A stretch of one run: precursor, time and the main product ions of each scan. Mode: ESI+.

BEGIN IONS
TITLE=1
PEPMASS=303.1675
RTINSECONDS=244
83.0474 5
84.0815 4
97.0652 5
110.0617 5
120.0802 11
121.0855 6
124.0745 35
134.0970 5
138.0909 9
139.0746 4
162.0926 5
167.0716 4
180.1005 100
181.1023 11
229.0935 4
231.0873 4
241.0919 4
247.0930 5
END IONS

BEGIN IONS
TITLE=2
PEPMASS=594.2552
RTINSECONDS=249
180.1000 11
214.0624 2
274.0838 7
290.1318 2
292.0938 100
293.0959 16
294.0922 6
302.0809 3
303.1673 4
343.1656 6
END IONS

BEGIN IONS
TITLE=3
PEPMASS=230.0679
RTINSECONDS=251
77.0385 12
95.0499 8
100.9900 4
105.0331 100
106.0362 6
117.0004 7
145.0142 4
149.0582 58
150.0617 7
160.9895 47
163.0262 5
165.9915 6
179.0000 50
184.0022 6
197.0105 48
198.0188 3
215.0211 28
216.0234 3
END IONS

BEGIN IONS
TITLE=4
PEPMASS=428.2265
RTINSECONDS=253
89.0598 3
105.0322 4
123.0393 3
133.0851 4
180.0986 13
181.0833 4
209.0751 4
218.0948 5
223.0919 8
233.0759 8
237.1038 4
267.1211 4
272.1455 3
301.1172 10
304.1180 3
425.2183 8
425.7174 5
428.2279 100
END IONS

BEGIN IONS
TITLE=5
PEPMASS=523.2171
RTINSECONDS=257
124.0756 8
180.1000 100
181.1020 11
197.0770 2
233.0748 4
267.1165 2
295.1506 3
303.1663 21
304.1729 4
311.1487 2
398.1381 3
END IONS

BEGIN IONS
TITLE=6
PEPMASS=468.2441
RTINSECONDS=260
110.0704 3
156.0755 5
180.1008 2
271.1424 3
283.1430 2
285.1568 18
286.1607 3
343.1613 18
344.1692 100
345.1726 22
346.1750 3
466.2867 7
468.2449 9
END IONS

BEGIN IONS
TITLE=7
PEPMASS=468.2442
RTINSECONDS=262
89.0596 3
110.0703 14
156.0752 27
157.0779 2
180.1009 6
271.1399 3
285.1575 8
286.1595 3
343.1620 20
344.1693 100
345.1730 19
346.1759 4
420.2803 2
422.2965 3
466.2855 11
468.2436 11
END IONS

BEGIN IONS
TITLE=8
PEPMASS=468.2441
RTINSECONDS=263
110.0704 5
156.0751 6
180.0995 3
225.1366 3
271.1417 5
283.1416 2
285.1566 21
286.1603 4
343.1623 18
344.1693 100
345.1729 26
346.1760 4
422.2964 2
466.2856 4
468.2440 8
END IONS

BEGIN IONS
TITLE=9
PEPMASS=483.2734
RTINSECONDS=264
110.0705 68
124.0724 16
133.0842 32
138.0891 33
156.0746 100
166.0843 22
168.0625 39
177.1092 22
180.1007 63
182.0794 28
209.0761 29
303.1624 13
325.1534 14
345.1414 77
349.1338 34
438.2919 69
439.2975 14
466.2870 34
END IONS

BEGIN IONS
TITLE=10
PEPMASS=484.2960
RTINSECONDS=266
95.0591 3
110.0699 27
111.0749 2
112.0852 2
124.0757 2
156.0748 37
157.0778 3
157.1214 3
180.0992 4
193.1196 3
211.1301 4
345.1397 2
420.2849 1
438.2918 16
439.2885 4
440.3025 3
466.2856 3
484.2960 100
END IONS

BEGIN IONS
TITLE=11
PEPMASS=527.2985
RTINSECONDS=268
87.0411 13
89.0588 100
133.0842 94
144.0744 39
166.0867 24
177.1100 66
180.0995 49
181.0804 12
209.0755 14
221.1363 16
226.1175 13
237.1066 13
265.1049 12
267.1169 29
287.1454 14
303.1656 15
325.1580 11
525.2975 14
END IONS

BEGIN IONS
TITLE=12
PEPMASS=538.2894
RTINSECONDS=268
89.0582 1
123.0392 1
133.0827 2
137.0545 1
166.0857 1
177.1092 2
180.0983 5
209.0714 1
251.1204 1
267.1157 1
295.1163 2
295.1505 1
303.1669 1
311.1417 1
535.2797 3
535.7824 2
536.2783 1
538.2897 100
END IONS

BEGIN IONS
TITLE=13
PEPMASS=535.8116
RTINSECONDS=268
89.0583 26
123.0401 26
124.0744 21
133.0828 47
166.0836 22
177.1119 49
180.0983 100
181.0804 36
197.0728 36
221.1352 24
251.1239 24
265.1013 22
279.1160 36
293.1340 29
303.1688 31
307.1438 20
311.1427 20
323.1430 27
END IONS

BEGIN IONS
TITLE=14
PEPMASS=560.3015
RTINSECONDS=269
89.0593 2
123.0412 2
123.0797 1
133.0830 2
144.0749 1
166.0867 2
177.1099 1
180.0988 2
197.0766 1
255.1192 1
267.1180 1
283.1123 1
301.1512 1
313.1500 1
557.2930 4
557.7980 2
558.3002 1
560.3018 100
END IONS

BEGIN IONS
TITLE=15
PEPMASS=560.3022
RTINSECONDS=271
89.0586 6
123.0409 4
124.0750 2
133.0829 2
166.0837 2
173.1286 3
177.1109 2
180.1008 5
209.0759 4
219.1336 4
255.1185 3
283.1114 3
301.1486 2
303.1648 3
313.1496 2
438.1932 2
557.2930 2
560.3017 100
END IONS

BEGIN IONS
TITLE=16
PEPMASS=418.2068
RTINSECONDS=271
120.0789 3
121.0986 2
123.0400 3
124.0735 4
180.0990 11
233.0766 2
235.1195 6
249.1338 4
250.1436 2
255.1134 2
294.1322 100
295.1351 19
296.1469 4
299.1351 4
301.1536 3
343.1582 2
416.2998 5
418.2077 5
END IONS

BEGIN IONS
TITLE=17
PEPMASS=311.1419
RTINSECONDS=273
123.0393 3
123.0782 3
124.0762 6
137.0561 3
180.0754 5
181.0804 7
205.0741 6
206.0814 19
207.0862 12
217.0721 3
234.0753 5
235.0811 7
251.0836 3
251.1223 4
263.0777 100
264.0796 16
281.0892 8
309.1616 6
END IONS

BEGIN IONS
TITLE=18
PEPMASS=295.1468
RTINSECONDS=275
96.0793 26
106.0630 22
110.0589 64
124.0738 100
125.0803 38
136.0727 36
164.0676 48
211.1185 74
225.1354 40
237.1051 52
269.1252 29
270.1333 23
271.1404 29
283.1398 22
285.1577 90
286.1564 29
293.1332 25
295.1442 27
END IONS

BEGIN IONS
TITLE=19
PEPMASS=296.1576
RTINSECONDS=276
96.0798 20
110.0582 51
124.0737 100
125.0809 40
136.0729 23
164.0681 41
180.0993 10
211.1202 37
212.1255 9
225.1343 18
237.1053 8
265.1265 8
269.1222 19
270.1305 9
271.1396 15
283.1407 19
284.1471 8
285.1556 65
END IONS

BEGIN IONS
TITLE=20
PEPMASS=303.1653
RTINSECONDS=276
81.0686 6
94.0649 6
105.0665 6
113.0590 6
117.0384 6
120.0788 15
123.0772 9
124.0736 34
134.0930 7
138.0891 19
150.0881 6
157.0147 7
175.0312 6
180.0985 100
181.0807 6
181.1049 10
211.0558 5
228.1286 5
END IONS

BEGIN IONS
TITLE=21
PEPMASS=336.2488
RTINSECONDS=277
107.0721 2
110.0583 6
120.0786 4
124.0736 10
125.0808 9
126.0886 6
163.1327 2
176.1385 3
246.2167 8
272.1936 2
274.2128 37
275.2157 7
292.2229 33
293.2248 8
309.0881 3
321.0910 2
334.2354 4
336.2482 100
END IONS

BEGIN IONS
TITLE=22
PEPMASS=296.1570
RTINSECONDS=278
96.0792 15
106.0632 10
110.0581 41
124.0736 100
125.0803 39
136.0730 28
164.0677 44
180.0991 11
211.1195 41
212.1247 20
225.1338 23
226.1403 11
269.1236 14
270.1304 13
271.1376 16
283.1380 18
285.1549 66
286.1588 13
END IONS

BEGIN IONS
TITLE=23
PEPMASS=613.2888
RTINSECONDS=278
202.0804 8
313.1478 9
321.1523 9
322.1573 3
325.1474 11
343.1613 11
344.1641 2
365.1415 100
366.1449 25
367.1525 6
446.2333 2
489.2182 3
490.2237 22
491.2268 7
506.1835 3
569.2997 3
591.3088 4
613.2890 62
END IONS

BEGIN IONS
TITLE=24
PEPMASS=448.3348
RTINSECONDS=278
110.0698 10
124.0724 3
125.0809 5
128.0677 10
156.0746 9
161.1270 3
166.0819 3
180.1001 3
255.1733 5
273.2174 6
303.1343 3
343.1601 6
381.1087 3
399.1171 5
404.2863 7
405.2824 3
430.3251 100
431.3276 33
END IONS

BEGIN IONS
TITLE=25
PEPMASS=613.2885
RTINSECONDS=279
202.0802 7
313.1475 8
321.1514 9
322.1554 2
325.1465 9
343.1586 12
344.1618 3
365.1407 100
366.1442 24
367.1505 4
399.1154 2
446.2356 2
489.2136 3
490.2223 20
491.2262 6
569.2954 2
591.3069 3
613.2883 48
END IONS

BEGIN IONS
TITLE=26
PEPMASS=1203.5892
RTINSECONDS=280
343.1586 4
365.1392 5
490.2219 4
591.3066 32
592.3102 13
593.3118 3
613.2880 100
614.2920 33
615.2977 7
END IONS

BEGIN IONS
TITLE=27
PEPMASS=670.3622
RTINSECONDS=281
133.0826 4
177.1094 5
180.0991 6
181.1002 4
209.0737 7
221.1360 4
223.0899 3
303.1649 3
311.1430 3
329.1442 3
341.1485 4
369.1725 3
379.1574 4
387.1197 4
445.1472 3
512.2130 3
667.3472 3
670.3632 100
END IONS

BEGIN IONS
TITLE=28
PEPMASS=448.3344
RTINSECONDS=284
110.0696 7
128.0683 16
156.0742 4
161.1298 3
255.2066 2
273.2193 4
404.2833 7
430.3235 100
431.3271 31
432.3298 5
END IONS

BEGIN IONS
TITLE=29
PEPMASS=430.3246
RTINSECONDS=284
119.0846 3
123.0391 6
124.0711 3
128.0679 23
133.0982 3
147.1109 2
159.1128 3
161.1284 6
166.0843 5
167.0896 3
180.0988 19
195.0956 3
220.0918 3
255.2094 2
273.2122 3
326.1796 3
343.1557 3
430.3238 100
END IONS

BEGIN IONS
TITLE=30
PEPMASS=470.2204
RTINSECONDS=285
123.0389 3
124.0731 2
166.0830 3
180.0979 11
209.0746 4
267.1139 4
283.1086 3
300.1368 2
317.1452 2
327.1260 4
345.1387 100
346.1404 20
347.1456 3
468.2971 3
END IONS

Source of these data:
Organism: Homo sapiens
MS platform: maXis
Sample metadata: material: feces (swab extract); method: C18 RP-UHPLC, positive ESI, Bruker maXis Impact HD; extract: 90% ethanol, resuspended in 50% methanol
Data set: feeding study
